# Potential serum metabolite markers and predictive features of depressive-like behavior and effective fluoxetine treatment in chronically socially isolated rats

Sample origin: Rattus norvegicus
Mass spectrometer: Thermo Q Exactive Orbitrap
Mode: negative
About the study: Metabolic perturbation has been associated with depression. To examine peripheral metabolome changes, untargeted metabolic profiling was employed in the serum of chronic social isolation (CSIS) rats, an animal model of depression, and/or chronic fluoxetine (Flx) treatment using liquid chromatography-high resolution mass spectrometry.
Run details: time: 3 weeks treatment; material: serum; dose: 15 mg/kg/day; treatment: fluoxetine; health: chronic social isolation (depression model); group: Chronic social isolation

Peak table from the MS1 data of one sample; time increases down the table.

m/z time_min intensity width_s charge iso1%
311.050 5.55 4.7e4 17 - -
60.767 5.55 3.5e4 17 - -
279.051 5.55 3.5e4 13 - -
280.036 5.55 2.7e4 20 - -
357.055 5.55 2.4e4 17 - -
430.110 5.55 2.1e4 17 - -
373.125 5.55 2.0e4 13 - -
89.042 5.55 1.8e4 46 - -
484.066 5.61 5.0e5 13 1 24
230.997 5.61 4.4e5 20 1 11
424.103 5.61 2.8e5 13 1 18
513.136 5.61 9.2e4 13 - -
583.256 5.61 9.2e4 17 1 35
475.066 5.61 8.2e4 17 - -
150.024 5.61 5.7e4 20 - -
341.079 5.61 4.8e4 23 - -
505.077 5.61 4.4e4 17 - -
244.028 5.61 3.9e4 23 - -
758.355 5.61 2.9e4 20 - -
159.067 5.61 2.2e4 129 - -
123.972 5.61 2.2e4 13 - -
177.035 5.61 2.0e4 14 - -
206.050 5.61 1.8e4 27 - -
393.116 5.61 1.7e4 17 - -
117.930 5.61 1.6e4 46 - -
111.010 5.61 1.6e4 53 - -
360.998 5.61 1.6e4 17 - -
151.027 5.61 1.6e4 20 - -
79.957 5.61 1.5e4 43 - -
297.153 5.61 1.5e4 59 - -
554.315 5.61 1.4e4 17 - -
160.041 5.66 3.6e5 17 - -
129.057 5.66 3.1e5 89 - -
261.007 5.66 2.6e5 20 1 9
173.010 5.66 2.2e5 17 1 6
269.066 5.66 1.7e5 17 1 17
536.209 5.66 1.2e5 14 - -
246.992 5.66 1.1e5 17 - -
158.047 5.66 1.0e5 27 - -
135.972 5.66 8.7e4 53 - -
152.999 5.66 6.1e4 17 - -
188.987 5.66 5.5e4 17 - -
570.194 5.66 5.1e4 10 - -
159.034 5.66 3.0e4 14 - -
122.001 5.66 2.7e4 46 - -
525.269 5.66 2.5e4 17 - -
308.117 5.72 7.8e4 23 1 13
567.129 5.72 5.4e4 13 - -
85.030 5.72 4.2e4 53 - -
236.971 5.72 4.0e4 17 - -
135.031 5.72 3.7e4 23 - -
261.073 5.72 2.1e4 27 - -
187.020 5.72 2.0e4 20 - -
211.047 5.72 1.6e4 56 - -
514.284 5.77 5.2e5 20 1 27
231.099 5.77 1.6e5 23 1 12
470.348 5.77 9.9e4 17 - -
155.047 5.77 4.8e4 17 - -
507.165 5.77 4.8e4 13 - -
473.180 5.77 4.8e4 20 - -
281.248 5.77 3.1e4 17 - -
105.017 5.77 2.5e4 23 - -
118.024 5.77 1.9e4 27 - -
200.998 5.77 1.5e4 17 - -
216.110 5.77 7.2e3 13 - -
173.057 5.83 3.0e5 20 1 7
232.976 5.83 2.7e5 17 1 9
282.134 5.83 1.2e5 20 1 15
619.272 5.83 1.1e5 30 1 24
235.069 5.83 8.6e4 13 - -
206.083 5.83 8.2e4 23 - -
208.062 5.83 6.2e4 20 - -
653.256 5.83 6.1e4 13 - -
362.101 5.83 6.0e4 17 - -
157.038 5.83 5.9e4 13 - -
468.332 5.83 5.0e4 13 - -
186.093 5.83 4.1e4 17 - -
432.151 5.83 3.9e4 20 - -
144.083 5.83 2.9e4 17 - -
279.233 5.83 2.3e4 13 - -
311.077 5.83 1.9e4 13 - -
116.045 5.83 8.6e3 40 - -
91.004 5.88 5.8e5 20 - -
133.015 5.88 4.7e5 13 - -
129.057 5.88 3.3e5 80 - -
86.000 5.88 2.7e5 36 - -
126.937 5.88 2.4e5 125 - -
389.120 5.88 1.8e5 20 1 23
336.152 5.88 1.4e5 20 - -
502.156 5.88 1.3e5 17 1 27
96.010 5.88 1.2e5 73 - -
444.333 5.88 8.5e4 13 - -
217.053 5.88 7.2e4 53 - -
255.233 5.88 4.6e4 13 - -
166.015 5.88 3.5e4 66 - -
107.025 5.88 3.0e4 27 - -
69.009 5.88 2.8e4 83 - -
364.098 5.88 2.6e4 13 - -
276.018 5.88 2.5e4 20 - -
399.148 5.88 2.4e4 13 - -
